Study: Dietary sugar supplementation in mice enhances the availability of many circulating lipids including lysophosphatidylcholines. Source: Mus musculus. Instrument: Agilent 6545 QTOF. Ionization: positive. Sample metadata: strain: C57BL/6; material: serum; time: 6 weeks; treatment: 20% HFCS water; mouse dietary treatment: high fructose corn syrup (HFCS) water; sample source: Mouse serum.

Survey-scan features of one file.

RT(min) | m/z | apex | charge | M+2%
12.67 | 647.4 | 4.3e2 | - | -
12.67 | 615.5 | 3.8e2 | - | -
12.67 | 323.2 | 3.7e2 | - | -
12.67 | 350.3 | 3.4e2 | - | -
12.67 | 876.5 | 3.0e2 | - | -
12.68 | 550.9 | 4.7e2 | - | -
12.68 | 390.9 | 3.1e2 | - | -
12.69 | 202.9 | 1.3e3 | - | -
12.69 | 1094.9 | 1.0e3 | - | -
12.69 | 435.3 | 9.7e2 | - | -
12.69 | 307.3 | 9.7e2 | - | -
12.69 | 457.3 | 4.6e2 | - | -
12.69 | 632.8 | 4.1e2 | - | -
12.69 | 816.6 | 3.5e2 | - | -
12.70 | 256.3 | 1.9e3 | 1 | -
12.70 | 329.2 | 1.3e3 | - | -
12.70 | 638.8 | 7.9e2 | - | -
12.70 | 236.9 | 7.7e2 | - | -
12.70 | 412.9 | 5.8e2 | - | -
12.70 | 266.2 | 4.9e2 | - | -
12.70 | 946.8 | 4.2e2 | - | -
12.70 | 278.2 | 4.0e2 | - | -
12.70 | 716.4 | 3.7e2 | - | -
12.70 | 441.3 | 3.4e2 | - | -
12.71 | 440.9 | 1.7e3 | - | -
12.71 | 594.8 | 1.4e3 | - | -
12.71 | 792.8 | 7.6e2 | - | -
12.71 | 276.3 | 6.7e2 | - | -
12.71 | 214.9 | 6.0e2 | - | -
12.71 | 456.8 | 5.3e2 | - | -
12.71 | 638.3 | 4.0e2 | - | -
12.71 | 484.4 | 3.5e2 | - | -
12.72 | 302.2 | 8.7e2 | - | -
12.72 | 968.8 | 4.3e2 | - | -
12.72 | 671.6 | 3.2e2 | - | -
12.72 | 280.3 | 1.4e3 | - | -
12.72 | 858.7 | 3.8e2 | - | -
12.73 | 408.3 | 8.3e2 | - | -
12.73 | 285.3 | 3.0e2 | - | -
12.74 | 383.4 | 6.4e2 | - | -
12.74 | 641.6 | 5.4e2 | - | -
12.75 | 649.7 | 6.9e2 | - | -
12.75 | 672.4 | 3.8e2 | - | -
12.76 | 376.3 | 1.6e3 | 1 | -
12.77 | 593.6 | 4.5e2 | - | -
12.78 | 617.6 | 3.7e2 | - | -
12.79 | 341.4 | 8.0e2 | - | -
12.79 | 621.6 | 5.7e2 | - | -
12.80 | 170.2 | 1.5e3 | - | -
12.80 | 212.2 | 1.4e3 | - | -
12.80 | 269.3 | 3.0e2 | - | -
12.81 | 226.2 | 1.8e3 | - | -
12.81 | 240.2 | 1.5e3 | - | -
12.81 | 536.4 | 3.3e2 | - | -
12.82 | 254.2 | 1.9e3 | 1 | -
12.82 | 198.2 | 1.6e3 | - | -
12.82 | 184.2 | 1.6e3 | - | -
12.82 | 303.3 | 1.4e3 | - | -
12.82 | 296.3 | 1.0e3 | - | -
12.82 | 552.5 | 6.3e2 | - | -
12.82 | 304.3 | 6.2e2 | - | -
12.82 | 153.1 | 4.9e2 | - | -
12.82 | 163.1 | 4.8e2 | - | -
12.82 | 286.9 | 3.6e2 | - | -
12.82 | 195.2 | 3.1e2 | - | -
12.82 | 156.1 | 1.5e3 | - | -
12.82 | 268.3 | 1.3e3 | - | -
12.82 | 167.1 | 4.4e2 | - | -
12.84 | 227.2 | 3.5e2 | - | -
12.89 | 858.7 | 3.9e2 | - | -
12.94 | 290.3 | 7.7e2 | - | -
12.94 | 792.8 | 4.2e2 | - | -
12.95 | 411.4 | 4.9e2 | - | -
12.95 | 451.4 | 3.8e2 | - | -
12.96 | 660.5 | 3.7e2 | - | -
12.97 | 528.4 | 3.5e2 | - | -
12.98 | 804.5 | 4.3e2 | - | -
12.98 | 880.7 | 3.2e2 | - | -
13.00 | 507.4 | 3.8e2 | - | -
13.00 | 716.4 | 3.4e2 | - | -
13.04 | 770.8 | 3.3e2 | - | -
13.06 | 729.2 | 4.1e2 | - | -
13.07 | 702.2 | 7.2e2 | 1 | -
13.07 | 836.8 | 3.3e2 | - | -
13.13 | 796.6 | 3.8e2 | - | -
13.13 | 770.8 | 3.1e2 | - | -
13.14 | 434.8 | 3.6e2 | - | -
13.16 | 619.6 | 1.1e3 | - | -
13.17 | 376.3 | 7.2e2 | - | -
13.19 | 697.7 | 1.1e3 | 1 | -
13.19 | 226.2 | 6.4e2 | - | -
13.19 | 156.1 | 6.2e2 | - | -
13.19 | 254.2 | 5.4e2 | - | -
13.20 | 212.2 | 5.5e2 | - | -
13.20 | 184.2 | 5.1e2 | - | -
13.20 | 620.6 | 5.1e2 | - | -
13.20 | 240.2 | 4.9e2 | - | -
13.20 | 198.2 | 4.3e2 | - | -
13.20 | 303.3 | 3.4e2 | - | -
13.20 | 268.3 | 3.2e2 | - | -
13.20 | 321.3 | 1.6e3 | - | -
13.20 | 836.8 | 3.1e2 | - | -
13.21 | 170.2 | 3.3e2 | - | -
13.24 | 361.3 | 8.0e2 | - | -
13.24 | 572.4 | 4.3e2 | - | -
13.24 | 456.5 | 3.3e2 | - | -
13.27 | 647.4 | 4.5e2 | - | -
13.27 | 934.6 | 4.0e2 | - | -
13.27 | 892.5 | 3.4e2 | - | -
13.28 | 663.4 | 4.3e2 | - | -
13.29 | 625.4 | 9.8e2 | 1 | -
13.30 | 726.5 | 9.7e2 | 1 | -
13.30 | 669.4 | 8.6e2 | - | -
13.30 | 683.5 | 5.0e2 | - | -
13.35 | 224.9 | 4.4e2 | - | -
13.35 | 814.8 | 3.0e2 | - | -
13.36 | 528.4 | 3.5e2 | - | -
13.39 | 704.5 | 3.2e2 | - | -
13.41 | 520.4 | 8.2e2 | 1 | -
13.41 | 792.8 | 3.7e2 | - | -
13.42 | 484.4 | 3.5e2 | - | -
13.43 | 420.3 | 6.9e2 | - | -
13.43 | 457.3 | 3.7e2 | - | -
13.44 | 752.6 | 4.5e2 | - | -
13.44 | 456.8 | 3.5e2 | - | -
13.48 | 792.8 | 3.5e2 | - | -
13.53 | 892.5 | 3.2e2 | - | -
13.54 | 484.4 | 4.0e2 | - | -
13.56 | 419.3 | 1.8e3 | - | -
13.56 | 521.4 | 3.2e2 | - | -
13.59 | 616.5 | 4.0e2 | - | -
13.59 | 442.3 | 6.7e2 | - | -
13.59 | 660.5 | 4.1e2 | - | -
13.64 | 352.9 | 4.2e2 | - | -
13.64 | 482.5 | 3.5e2 | - | -
13.64 | 751.6 | 5.8e2 | 1 | -
13.66 | 374.9 | 3.1e2 | - | -
13.70 | 1394.8 | 1.2e3 | 1 | -
13.70 | 283.3 | 8.9e2 | - | -
13.70 | 719.9 | 5.6e2 | - | -
13.71 | 1372.8 | 1.1e3 | 1 | -
13.73 | 580.5 | 4.0e2 | - | -
13.74 | 708.6 | 3.7e2 | - | -
13.74 | 716.4 | 3.2e2 | - | -
13.76 | 892.5 | 3.0e2 | - | -
13.77 | 579.5 | 9.9e2 | - | -
13.82 | 462.8 | 1.1e3 | - | -
13.82 | 482.5 | 5.5e2 | - | -
13.84 | 507.4 | 4.2e2 | - | -
13.85 | 616.5 | 3.9e2 | - | -
13.87 | 339.3 | 4.2e2 | - | -
13.88 | 682.8 | 4.1e2 | - | -
13.89 | 936.6 | 3.0e2 | - | -
13.93 | 760.5 | 4.2e2 | - | -
13.93 | 434.8 | 3.2e2 | - | -
13.99 | 660.5 | 4.1e2 | - | -
14.01 | 304.3 | 4.7e2 | - | -
14.02 | 716.4 | 3.5e2 | - | -
14.07 | 848.5 | 5.2e2 | - | -
14.07 | 456.8 | 4.2e2 | - | -
14.08 | 528.4 | 4.4e2 | - | -
14.08 | 366.4 | 3.6e2 | - | -
14.09 | 284.3 | 4.2e2 | - | -
14.10 | 264.9 | 1.2e3 | - | -
14.10 | 572.9 | 4.1e2 | - | -
14.11 | 339.3 | 3.2e2 | - | -
14.12 | 467.4 | 5.4e2 | - | -
14.12 | 892.5 | 3.1e2 | - | -
14.13 | 675.5 | 6.3e2 | - | -
14.13 | 682.8 | 4.1e2 | - | -
14.13 | 441.3 | 3.9e2 | - | -
14.15 | 506.4 | 4.1e2 | - | -
14.16 | 286.9 | 4.2e2 | - | -
14.17 | 807.5 | 9.7e2 | - | -
14.17 | 456.8 | 3.4e2 | - | -
14.18 | 806.5 | 1.8e3 | 1 | -
14.18 | 219.2 | 1.5e3 | - | -
14.18 | 828.6 | 1.5e3 | 1 | -
14.18 | 344.3 | 8.2e2 | - | -
14.20 | 842.6 | 6.6e2 | 1 | -
14.20 | 304.3 | 3.3e2 | - | -
14.22 | 892.5 | 3.7e2 | - | -
14.28 | 224.9 | 4.5e2 | - | -
14.31 | 804.6 | 4.4e2 | - | -
14.32 | 704.5 | 3.1e2 | - | -
14.32 | 528.4 | 3.4e2 | - | -
14.33 | 484.4 | 3.3e2 | - | -
14.34 | 778.5 | 5.6e2 | - | -
14.38 | 716.4 | 3.4e2 | - | -
14.38 | 670.5 | 3.3e2 | - | -
14.40 | 740.5 | 4.1e2 | - | -
14.42 | 775.6 | 4.2e2 | - | -
14.44 | 723.5 | 7.2e2 | - | -
14.46 | 616.5 | 3.7e2 | - | -
14.47 | 484.4 | 3.9e2 | - | -
14.48 | 660.5 | 3.9e2 | - | -
14.49 | 425.3 | 5.2e2 | - | -
14.51 | 892.5 | 3.5e2 | - | -
14.51 | 572.9 | 3.1e2 | - | -
14.53 | 751.6 | 1.1e3 | 1 | -
14.53 | 704.5 | 3.4e2 | - | -
14.55 | 660.8 | 4.9e2 | - | -
14.56 | 824.6 | 3.3e2 | - | -
14.61 | 826.5 | 6.3e2 | - | -
14.61 | 855.6 | 6.4e2 | - | -
14.62 | 284.3 | 3.5e2 | - | -
14.64 | 854.6 | 1.3e3 | - | -
14.66 | 776.2 | 5.6e2 | 1 | -
14.66 | 827.5 | 3.7e2 | - | -
14.70 | 519.4 | 8.7e2 | - | -
14.70 | 541.4 | 8.3e2 | 1 | -
14.70 | 554.4 | 6.5e2 | - | -
14.71 | 754.5 | 3.3e2 | - | -
14.71 | 606.5 | 1.1e3 | - | -
14.71 | 620.5 | 4.8e2 | - | -
14.73 | 520.4 | 3.6e2 | - | -
14.74 | 607.5 | 6.4e2 | - | -
14.77 | 881.5 | 1.5e3 | 1 | -
14.78 | 599.5 | 1.5e3 | 1 | -
14.78 | 876.6 | 1.4e3 | 1 | -
14.78 | 859.5 | 7.7e2 | 1 | -
14.78 | 528.4 | 4.3e2 | - | -
14.79 | 805.6 | 6.6e2 | - | -
14.79 | 903.5 | 6.3e2 | 1 | -
14.79 | 621.6 | 5.9e2 | - | -
14.79 | 702.7 | 4.2e2 | - | -
14.79 | 224.9 | 3.0e2 | - | -
14.80 | 638.4 | 1.4e3 | - | -
14.80 | 362.3 | 8.0e2 | - | -
14.80 | 484.4 | 3.4e2 | - | -
14.81 | 652.5 | 7.4e2 | 1 | -
14.81 | 551.3 | 3.7e2 | - | -
14.81 | 701.7 | 6.1e2 | - | -
14.81 | 638.8 | 4.3e2 | - | -
14.81 | 892.5 | 3.3e2 | - | -
14.81 | 704.5 | 3.2e2 | - | -
14.82 | 705.7 | 1.1e3 | 1 | -
14.82 | 568.4 | 1.0e3 | - | -
14.82 | 639.4 | 6.8e2 | - | -
14.83 | 388.4 | 9.1e2 | - | -
14.87 | 848.5 | 3.6e2 | - | -
14.88 | 780.6 | 4.6e2 | - | -
14.88 | 616.5 | 4.5e2 | - | -
14.88 | 805.6 | 3.4e2 | - | -
14.89 | 594.8 | 3.4e2 | - | -
14.91 | 835.5 | 3.5e2 | - | -
14.92 | 852.6 | 5.0e2 | - | -
14.92 | 575.5 | 4.6e2 | - | -
14.93 | 469.4 | 1.9e3 | 1 | -
14.93 | 435.4 | 5.2e2 | - | -
14.93 | 857.5 | 3.6e2 | - | -
14.93 | 660.5 | 3.3e2 | - | -
14.94 | 907.5 | 9.4e2 | 1 | -
14.94 | 903.6 | 6.1e2 | - | -
14.94 | 457.3 | 3.7e2 | - | -
14.95 | 536.5 | 1.9e3 | 1 | -
14.95 | 730.5 | 7.7e2 | 1 | -
14.95 | 929.5 | 3.8e2 | - | -
14.95 | 445.4 | 3.6e2 | - | -
14.95 | 484.4 | 3.2e2 | - | -
14.95 | 697.5 | 1.2e3 | 1 | -
14.95 | 802.5 | 6.1e2 | - | -
14.96 | 902.6 | 1.0e3 | - | -
14.96 | 754.6 | 7.5e2 | 1 | -
14.96 | 711.5 | 5.9e2 | 1 | -
14.96 | 625.5 | 5.8e2 | 1 | -
14.96 | 711.5 | 3.2e2 | - | -
14.97 | 830.6 | 1.8e3 | 1 | -
14.97 | 808.6 | 6.1e2 | - | -
14.97 | 675.4 | 5.3e2 | - | -
14.97 | 885.6 | 4.8e2 | - | -
14.97 | 286.9 | 4.1e2 | - | -
14.97 | 716.4 | 3.5e2 | - | -
14.97 | 704.5 | 3.2e2 | - | -
14.98 | 689.6 | 1.2e3 | 1 | -
14.98 | 653.4 | 5.9e2 | 1 | -
14.99 | 691.4 | 4.2e2 | - | -
15.03 | 284.3 | 3.0e2 | - | -
15.04 | 304.3 | 1.5e3 | - | -
15.08 | 469.4 | 5.4e2 | - | -
15.08 | 305.3 | 4.4e2 | - | -
15.09 | 792.6 | 4.9e2 | - | -
15.10 | 794.6 | 3.5e2 | - | -
15.11 | 534.5 | 4.1e2 | - | -
15.12 | 449.4 | 3.8e2 | - | -
15.13 | 283.3 | 7.8e2 | - | -
15.14 | 572.4 | 4.5e2 | - | -
15.15 | 318.3 | 3.1e2 | - | -
15.15 | 1400.8 | 1.6e3 | 1 | -
15.15 | 734.4 | 6.0e2 | - | -
15.16 | 367.4 | 5.6e2 | - | -
15.16 | 1424.8 | 5.1e2 | - | -
15.18 | 832.9 | 4.5e2 | - | -
15.19 | 1422.8 | 1.5e3 | 1 | -
15.19 | 778.5 | 1.1e3 | 1 | -
15.19 | 733.9 | 7.7e2 | - | -
15.20 | 1402.8 | 4.4e2 | - | -
15.20 | 616.5 | 4.1e2 | - | -
15.20 | 449.4 | 3.2e2 | - | -
15.24 | 978.5 | 6.4e2 | 1 | -
15.24 | 736.6 | 4.6e2 | - | -
15.25 | 818.5 | 4.4e2 | - | -
15.26 | 907.5 | 6.0e2 | - | -
15.26 | 870.5 | 5.8e2 | 1 | -
15.26 | 1000.5 | 4.7e2 | - | -
15.26 | 856.6 | 3.7e2 | - | -
15.26 | 864.5 | 3.3e2 | - | -
15.27 | 528.4 | 4.2e2 | - | -
15.27 | 887.5 | 4.1e2 | - | -
15.28 | 828.6 | 1.1e3 | 1 | -
15.28 | 625.5 | 5.6e2 | - | -
15.28 | 553.4 | 5.5e2 | - | -
15.28 | 425.4 | 5.2e2 | - | -
15.29 | 618.5 | 6.7e2 | - | -
15.29 | 531.4 | 5.4e2 | - | -
15.29 | 908.5 | 4.7e2 | - | -
15.29 | 716.4 | 3.9e2 | - | -
15.29 | 902.6 | 6.1e2 | 1 | -
15.29 | 885.5 | 3.6e2 | - | -
15.30 | 735.6 | 5.1e2 | - | -
15.30 | 284.3 | 3.9e2 | - | -
15.30 | 601.5 | 3.6e2 | - | -
15.32 | 883.5 | 3.1e2 | - | -
15.33 | 809.6 | 5.9e2 | - | -
15.34 | 332.3 | 1.5e3 | - | -
15.34 | 734.6 | 8.2e2 | - | -
15.35 | 569.4 | 4.7e2 | - | -
15.35 | 803.6 | 3.8e2 | - | -
15.37 | 319.3 | 5.3e2 | - | -
15.39 | 430.4 | 3.1e2 | - | -
15.39 | 318.3 | 2.0e3 | - | -
15.40 | 447.3 | 7.4e2 | - | -
15.41 | 660.5 | 3.3e2 | - | -
15.43 | 422.4 | 6.0e2 | - | -
15.43 | 484.4 | 3.9e2 | - | -
15.43 | 830.6 | 3.4e2 | - | -
15.43 | 834.6 | 3.1e2 | - | -
15.44 | 512.5 | 3.6e2 | - | -
15.44 | 448.3 | 3.4e2 | - | -
15.45 | 768.6 | 4.5e2 | - | -
15.47 | 760.5 | 4.0e2 | - | -
15.47 | 716.4 | 3.4e2 | - | -
15.48 | 396.9 | 4.1e2 | - | -
15.49 | 542.4 | 9.4e2 | 1 | -
15.49 | 805.6 | 4.2e2 | - | -
15.50 | 565.5 | 3.3e2 | - | -
15.52 | 502.4 | 1.0e3 | 1 | -
15.52 | 464.4 | 4.7e2 | - | -
15.54 | 784.6 | 5.7e2 | - | -
15.54 | 551.5 | 5.4e2 | - | -
15.55 | 486.4 | 6.4e2 | - | -
15.56 | 864.5 | 3.3e2 | - | -
15.58 | 286.9 | 4.3e2 | - | -
15.58 | 892.5 | 3.6e2 | - | -
15.60 | 283.3 | 7.3e2 | - | -
15.63 | 383.3 | 4.1e2 | - | -
15.63 | 858.6 | 3.4e2 | - | -
15.64 | 708.5 | 5.1e2 | - | -
15.64 | 704.5 | 4.5e2 | - | -
15.65 | 740.6 | 6.0e2 | - | -
15.65 | 856.6 | 3.7e2 | - | -
15.67 | 744.5 | 4.1e2 | - | -
15.67 | 284.3 | 3.9e2 | - | -
15.68 | 484.4 | 3.3e2 | - | -
15.69 | 778.5 | 9.4e2 | - | -
15.70 | 923.5 | 4.7e2 | - | -
15.72 | 810.5 | 4.3e2 | - | -
15.72 | 945.5 | 3.8e2 | - | -
15.73 | 793.5 | 7.2e2 | - | -
15.73 | 901.5 | 7.1e2 | - | -
15.73 | 744.6 | 7.0e2 | 1 | -
15.73 | 601.5 | 5.6e2 | - | -
15.73 | 883.5 | 4.4e2 | - | -
15.73 | 741.5 | 6.8e2 | 1 | -
15.73 | 779.5 | 3.9e2 | - | -
15.73 | 861.5 | 3.4e2 | - | -
15.73 | 805.6 | 3.3e2 | - | -
15.75 | 864.6 | 9.7e2 | - | -
15.75 | 777.6 | 7.8e2 | - | -
15.76 | 777.1 | 7.7e2 | 1 | -
15.76 | 878.6 | 4.0e2 | - | -
15.76 | 1531.1 | 3.5e2 | - | -
15.77 | 928.6 | 1.1e3 | 1 | -
15.77 | 1180.8 | 6.0e2 | - | -
15.78 | 850.6 | 7.0e2 | 1 | -
15.78 | 1179.8 | 5.0e2 | - | -
15.78 | 846.5 | 9.9e2 | 1 | -
15.78 | 865.6 | 6.0e2 | - | -
15.78 | 1509.1 | 4.7e2 | 1 | -
15.78 | 528.4 | 3.3e2 | - | -
15.78 | 1273.8 | 3.1e2 | - | -
15.79 | 1005.5 | 1.3e3 | - | -
15.79 | 651.5 | 8.2e2 | 1 | -
15.79 | 933.5 | 6.6e2 | 1 | -
15.79 | 911.6 | 6.4e2 | 1 | -
15.79 | 1180.3 | 6.3e2 | - | -
15.80 | 184.1 | 9.7e2 | - | -
15.80 | 1330.8 | 5.7e2 | - | -
15.80 | 1624.1 | 5.2e2 | - | -
15.81 | 928.6 | 1.4e3 | 1 | -
